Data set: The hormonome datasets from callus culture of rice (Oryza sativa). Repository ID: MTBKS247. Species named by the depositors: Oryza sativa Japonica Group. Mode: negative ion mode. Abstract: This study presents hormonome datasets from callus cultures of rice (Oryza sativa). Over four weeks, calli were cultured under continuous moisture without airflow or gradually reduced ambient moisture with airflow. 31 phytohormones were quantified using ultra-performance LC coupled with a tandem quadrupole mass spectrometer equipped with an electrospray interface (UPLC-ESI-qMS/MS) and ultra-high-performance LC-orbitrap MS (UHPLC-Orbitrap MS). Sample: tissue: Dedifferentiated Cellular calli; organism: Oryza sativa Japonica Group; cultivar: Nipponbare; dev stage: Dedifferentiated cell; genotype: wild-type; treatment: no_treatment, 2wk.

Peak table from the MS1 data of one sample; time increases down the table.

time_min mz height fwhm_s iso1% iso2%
6.10 291.046 7.5e3 5 - -
6.10 291.160 1.8e3 6 - -
6.10 289.051 2.1e4 5 - -
6.10 289.140 3.9e3 4 - -
6.14 291.091 1.3e5 9 - -
6.19 289.166 4.1e6 4 - -
6.20 291.181 1.1e5 4 - -
6.20 291.171 6.9e4 4 - -
6.23 289.149 1.1e5 5 - -
6.24 291.153 1.3e3 3 - -
6.33 291.164 9.3e4 4 - -
6.33 291.135 2.2e4 8 - -
6.33 289.158 9.9e3 6 - -
6.34 291.063 1.4e4 6 - -
6.36 291.117 5.4e3 5 - -
6.37 289.113 4.1e5 4 - -
6.39 289.075 4.1e4 7 - -
6.42 291.181 8.2e4 5 - -
6.42 291.145 5.9e4 11 - -
6.45 289.120 1.7e4 5 - -
6.46 289.039 2.5e3 4 - -
6.48 291.091 6.9e5 5 - -
6.49 289.166 9.1e5 18 - -
6.51 291.135 4.2e4 4 - -
6.55 289.038 1.8e3 3 - -
6.56 289.104 9.0e3 5 - -
6.56 289.152 4.8e3 3 - -
6.57 290.988 1.9e3 5 - -
6.60 291.036 1.6e3 5 - -
6.60 289.051 1.3e5 6 - -
6.60 289.084 2.2e4 19 - -
6.60 291.161 1.4e3 5 - -
6.65 289.152 6.3e3 3 - -
6.67 289.061 1.8e4 5 - -
6.68 291.181 9.0e4 5 - -
6.70 289.130 3.8e5 5 - -
6.74 289.012 5.6e3 19 - -
6.76 291.009 1.4e3 5 - -
6.80 291.036 1.2e3 2 - -
6.82 291.127 2.8e3 4 - -
6.82 290.988 2.5e3 10 - -
6.86 291.008 1.3e3 2 - -
6.87 291.117 2.3e3 3 - -
6.87 291.160 2.1e3 10 - -
6.87 289.112 1.7e5 5 - -
6.89 291.096 5.8e5 5 - -
6.92 289.083 6.5e6 4 - -
6.95 291.055 4.9e4 5 - -
6.96 289.105 1.7e4 5 - -
6.97 291.145 1.5e5 5 - -
7.00 291.162 1.2e3 3 - -
7.04 291.181 1.7e5 5 - -
7.04 289.076 1.1e5 8 - -
7.05 291.109 4.4e4 19 - -
7.09 289.120 6.1e3 11 - -
7.11 291.063 9.2e3 12 - -
7.11 291.127 1.5e3 3 - -
7.11 291.159 1.3e3 3 - -
7.12 289.092 4.3e4 9 - -
7.17 291.091 1.1e5 6 - -
7.19 289.083 3.6e5 5 - -
7.19 289.076 5.9e4 5 - -
7.21 291.055 5.1e4 5 - -
7.23 289.051 9.4e3 6 - -
7.24 291.145 2.0e5 5 - -
7.27 289.166 1.8e6 5 - -
7.28 291.099 2.5e5 5 - -
7.30 289.103 7.6e3 4 - -
7.34 291.012 3.4e3 6 - -
7.36 291.127 1.4e3 3 - -
7.39 289.093 4.5e4 6 - -
7.42 290.988 1.8e3 4 - -
7.42 291.196 1.3e3 3 - -
7.46 291.008 1.2e3 2 - -
7.47 289.129 2.7e6 5 - -
7.49 291.145 3.6e5 3 - -
7.49 291.135 4.9e4 5 - -
7.52 137.044 3.0e3 4 - -
7.53 137.049 5.3e3 5 - -
7.55 140.986 2.9e4 3 - -
7.55 137.036 3.0e3 4 - -
7.56 136.991 2.4e3 4 - -
7.57 141.092 1.2e4 7 - -
7.62 140.986 3.1e4 6 - -
7.64 141.017 3.5e4 32 - -
7.66 136.991 3.9e3 5 - -
7.67 141.031 4.2e3 29 - -
7.68 137.020 5.6e3 6 - -
7.69 141.019 1.8e4 47 - -
7.72 140.986 2.8e4 2 - -
7.73 137.020 3.2e3 2 - -
7.74 137.044 2.0e3 9 - -
7.75 141.038 8.4e2 3 - -
7.76 141.050 3.4e3 2 - -
7.79 137.024 1.3e5 18 - -
7.81 140.986 2.9e4 5 - -
7.84 137.024 1.6e5 53 - -
7.87 140.986 3.1e4 2 - -
7.89 136.991 3.0e3 5 - -
7.90 137.061 4.2e3 7 - -
